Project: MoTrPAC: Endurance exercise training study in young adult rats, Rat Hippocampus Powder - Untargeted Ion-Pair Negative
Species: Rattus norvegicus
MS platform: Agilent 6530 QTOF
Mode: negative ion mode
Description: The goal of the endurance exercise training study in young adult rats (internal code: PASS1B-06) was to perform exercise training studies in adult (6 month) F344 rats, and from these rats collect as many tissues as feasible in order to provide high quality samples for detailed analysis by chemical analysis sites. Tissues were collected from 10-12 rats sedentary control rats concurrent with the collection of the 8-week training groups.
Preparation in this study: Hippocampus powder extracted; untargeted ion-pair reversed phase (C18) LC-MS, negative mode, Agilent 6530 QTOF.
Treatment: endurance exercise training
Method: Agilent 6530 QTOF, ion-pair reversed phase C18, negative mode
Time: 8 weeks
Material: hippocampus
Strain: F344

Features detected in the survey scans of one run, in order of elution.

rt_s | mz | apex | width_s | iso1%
823 | 745.033 | 2.7e3 | 17 | -
823 | 675.030 | 2.3e3 | 28 | -
823 | 679.034 | 2.3e3 | 46 | -
823 | 651.024 | 2.0e3 | 16 | -
823 | 685.025 | 1.8e3 | 14 | -
823 | 863.062 | 1.8e3 | 34 | 78
823 | 730.042 | 1.8e3 | 23 | -
823 | 830.066 | 1.7e3 | 16 | -
823 | 786.059 | 1.7e3 | 13 | -
823 | 676.037 | 1.7e3 | 6 | -
823 | 742.051 | 1.7e3 | 16 | -
823 | 768.058 | 1.6e3 | 9 | -
823 | 716.047 | 1.6e3 | 28 | -
823 | 816.052 | 1.6e3 | 14 | -
823 | 822.046 | 1.6e3 | 19 | -
823 | 883.069 | 1.5e3 | 11 | -
823 | 909.066 | 1.4e3 | 5 | -
823 | 468.288 | 1.3e3 | 16 | -
823 | 916.058 | 1.1e3 | 27 | -
823 | 927.072 | 1.1e3 | 7 | -
824 | 721.038 | 2.4e3 | 52 | -
824 | 713.033 | 2.4e3 | 51 | -
824 | 827.044 | 2.3e3 | 6 | 76
824 | 847.054 | 2.1e3 | 25 | -
824 | 749.046 | 2.1e3 | 23 | -
824 | 647.023 | 1.9e3 | 10 | -
824 | 697.026 | 1.9e3 | 16 | -
824 | 758.046 | 1.8e3 | 45 | -
824 | 788.052 | 1.6e3 | 38 | -
824 | 694.038 | 1.6e3 | 29 | -
824 | 846.060 | 1.5e3 | 14 | -
824 | 732.037 | 1.5e3 | 9 | -
824 | 858.051 | 1.4e3 | 14 | -
824 | 445.303 | 1.3e3 | 7 | -
824 | 872.068 | 1.3e3 | 9 | -
824 | 945.073 | 1.3e3 | 14 | -
824 | 876.061 | 1.3e3 | 18 | -
824 | 894.060 | 1.3e3 | 20 | -
824 | 595.998 | 1.1e3 | 30 | -
824 | 904.047 | 1.1e3 | 16 | -
824 | 696.041 | 1.0e3 | 4 | -
825 | 733.032 | 3.1e3 | 15 | -
825 | 757.525 | 2.9e3 | 6 | 61
825 | 707.036 | 2.6e3 | 34 | 57
825 | 841.051 | 2.5e3 | 44 | -
825 | 825.059 | 2.4e3 | 22 | -
825 | 834.055 | 2.2e3 | 37 | -
825 | 804.045 | 1.9e3 | 17 | -
825 | 995.658 | 1.9e3 | 5 | 67
825 | 712.052 | 1.5e3 | 18 | -
825 | 852.064 | 1.5e3 | 20 | -
825 | 599.010 | 1.5e3 | 10 | -
825 | 850.058 | 1.4e3 | 17 | -
825 | 866.062 | 1.2e3 | 47 | -
825 | 672.059 | 1.2e3 | 8 | -
825 | 581.015 | 1.2e3 | 10 | -
825 | 595.020 | 1.1e3 | 4 | -
826 | 141.017 | 4.3e3 | 8 | -
826 | 525.344 | 3.6e3 | 6 | 41
826 | 771.043 | 2.7e3 | 12 | -
826 | 782.481 | 2.2e3 | 5 | 49
826 | 789.044 | 2.2e3 | 10 | 75
826 | 835.569 | 1.8e3 | 8 | -
826 | 774.052 | 1.7e3 | 14 | -
826 | 865.071 | 1.6e3 | 9 | -
826 | 822.058 | 1.6e3 | 11 | -
826 | 818.058 | 1.5e3 | 45 | -
826 | 925.646 | 1.5e3 | 4 | -
826 | 884.054 | 1.4e3 | 27 | -
826 | 832.593 | 1.4e3 | 5 | -
826 | 593.020 | 1.4e3 | 16 | -
826 | 793.522 | 1.2e3 | 6 | -
826 | 860.074 | 1.1e3 | 13 | -
826 | 763.522 | 1.1e3 | 4 | -
826 | 703.364 | 1.0e3 | 5 | -
826 | 567.389 | 1.0e3 | 4 | -
827 | 796.497 | 2.2e3 | 7 | -
827 | 231.944 | 2.2e3 | 24 | -
827 | 844.056 | 1.7e3 | 23 | -
827 | 794.039 | 1.5e3 | 9 | -
827 | 804.526 | 1.5e3 | 6 | -
827 | 850.069 | 1.5e3 | 16 | -
827 | 887.056 | 1.4e3 | 13 | -
827 | 870.064 | 1.4e3 | 22 | -
827 | 698.044 | 1.2e3 | 15 | -
827 | 708.054 | 1.2e3 | 11 | -
827 | 904.107 | 1.1e3 | 8 | -
827 | 948.079 | 1.1e3 | 11 | -
828 | 838.057 | 2.1e3 | 17 | -
828 | 853.045 | 1.7e3 | 11 | 86
828 | 635.014 | 1.6e3 | 10 | 60
828 | 806.052 | 1.5e3 | 16 | -
828 | 824.058 | 1.5e3 | 18 | -
828 | 836.054 | 1.5e3 | 24 | -
828 | 619.020 | 1.4e3 | 14 | -
828 | 663.021 | 1.3e3 | 16 | -
828 | 702.033 | 1.3e3 | 10 | -
828 | 926.064 | 1.2e3 | 21 | -
829 | 812.050 | 1.9e3 | 22 | -
829 | 810.048 | 1.8e3 | 15 | -
829 | 782.046 | 1.5e3 | 8 | -
829 | 891.067 | 1.4e3 | 10 | -
829 | 871.055 | 1.4e3 | 13 | -
829 | 706.041 | 1.4e3 | 21 | -
829 | 627.014 | 1.4e3 | 12 | -
829 | 914.079 | 1.2e3 | 14 | -
829 | 712.412 | 1.2e3 | 5 | -
829 | 961.053 | 1.2e3 | 15 | -
829 | 899.049 | 1.0e3 | 13 | -
829 | 913.069 | 1.0e3 | 6 | -
830 | 842.060 | 1.8e3 | 27 | -
830 | 825.050 | 1.7e3 | 7 | -
830 | 687.023 | 1.6e3 | 15 | -
830 | 786.063 | 1.5e3 | 5 | -
830 | 710.039 | 1.3e3 | 10 | -
830 | 928.067 | 1.1e3 | 15 | -
830 | 645.015 | 1.1e3 | 8 | -
830 | 942.069 | 1.1e3 | 11 | -
831 | 401.899 | 3.5e3 | 61 | -
831 | 496.307 | 2.4e3 | 10 | -
831 | 486.876 | 2.3e3 | 69 | -
831 | 858.066 | 1.7e3 | 12 | -
831 | 754.040 | 1.7e3 | 9 | -
831 | 919.054 | 1.2e3 | 9 | -
831 | 554.007 | 1.1e3 | 36 | -
831 | 899.069 | 1.0e3 | 10 | -
832 | 514.360 | 1.9e3 | 4 | -
832 | 287.122 | 1.8e3 | 4 | -
832 | 781.057 | 1.7e3 | 9 | -
832 | 762.041 | 1.7e3 | 16 | -
832 | 833.036 | 1.5e3 | 13 | -
832 | 651.030 | 1.5e3 | 5 | -
832 | 112.986 | 1.4e3 | 21 | -
832 | 896.070 | 1.3e3 | 10 | -
832 | 832.070 | 1.2e3 | 12 | -
832 | 943.057 | 1.1e3 | 13 | -
832 | 924.064 | 1.1e3 | 9 | -
832 | 666.024 | 1.0e3 | 12 | -
833 | 723.038 | 1.5e3 | 11 | -
833 | 725.028 | 1.5e3 | 16 | -
833 | 681.021 | 1.4e3 | 10 | -
833 | 468.286 | 1.3e3 | 5 | -
833 | 890.060 | 1.3e3 | 36 | -
833 | 872.057 | 1.3e3 | 20 | -
833 | 653.009 | 1.2e3 | 7 | -
833 | 551.325 | 1.1e3 | 5 | -
834 | 693.021 | 1.5e3 | 10 | -
834 | 844.071 | 1.2e3 | 16 | -
834 | 703.025 | 1.2e3 | 12 | -
834 | 873.061 | 1.2e3 | 5 | -
834 | 770.064 | 1.2e3 | 9 | -
834 | 893.051 | 1.1e3 | 13 | -
834 | 882.074 | 1.1e3 | 11 | -
835 | 367.212 | 4.2e3 | 6 | -
835 | 776.038 | 1.9e3 | 19 | -
835 | 757.033 | 1.7e3 | 12 | -
835 | 761.034 | 1.5e3 | 12 | -
835 | 494.326 | 1.4e3 | 11 | -
835 | 735.032 | 1.2e3 | 7 | -
835 | 880.065 | 1.1e3 | 13 | -
835 | 920.055 | 1.0e3 | 6 | -
835 | 961.044 | 1.0e3 | 8 | -
835 | 1099.051 | 9.9e2 | 9 | -
836 | 868.065 | 2.9e3 | 49 | -
836 | 985.001 | 1.7e3 | 8 | -
836 | 919.031 | 1.2e3 | 20 | -
836 | 1155.060 | 1.1e3 | 12 | -
836 | 665.024 | 1.1e3 | 5 | -
836 | 667.019 | 1.1e3 | 10 | -
836 | 957.044 | 9.8e2 | 8 | -
837 | 738.048 | 1.8e3 | 8 | -
837 | 802.051 | 1.4e3 | 13 | -
837 | 1131.049 | 1.2e3 | 17 | -
837 | 722.038 | 1.1e3 | 9 | -
837 | 737.044 | 1.1e3 | 4 | -
837 | 902.073 | 1.1e3 | 11 | -
837 | 772.041 | 1.1e3 | 12 | -
837 | 669.020 | 1.1e3 | 9 | -
838 | 900.078 | 1.3e3 | 8 | -
838 | 759.032 | 1.2e3 | 10 | -
838 | 740.036 | 1.2e3 | 5 | -
838 | 786.049 | 1.1e3 | 6 | -
838 | 879.052 | 1.0e3 | 14 | -
838 | 768.067 | 9.9e2 | 8 | -
839 | 411.249 | 3.5e3 | 6 | -
839 | 1021.041 | 1.3e3 | 10 | -
839 | 1085.061 | 1.3e3 | 14 | 83
839 | 387.026 | 1.2e3 | 37 | -
839 | 401.337 | 1.2e3 | 6 | -
839 | 1025.033 | 1.1e3 | 6 | -
839 | 1083.040 | 1.1e3 | 10 | -
840 | 1169.064 | 1.5e3 | 12 | -
840 | 1147.063 | 1.5e3 | 9 | -
840 | 1115.053 | 1.3e3 | 10 | -
840 | 790.038 | 1.2e3 | 7 | -
840 | 1023.045 | 1.2e3 | 13 | -
840 | 679.016 | 1.1e3 | 5 | -
840 | 977.053 | 1.0e3 | 5 | -
840 | 774.038 | 1.0e3 | 9 | -
841 | 1167.059 | 1.9e3 | 16 | -
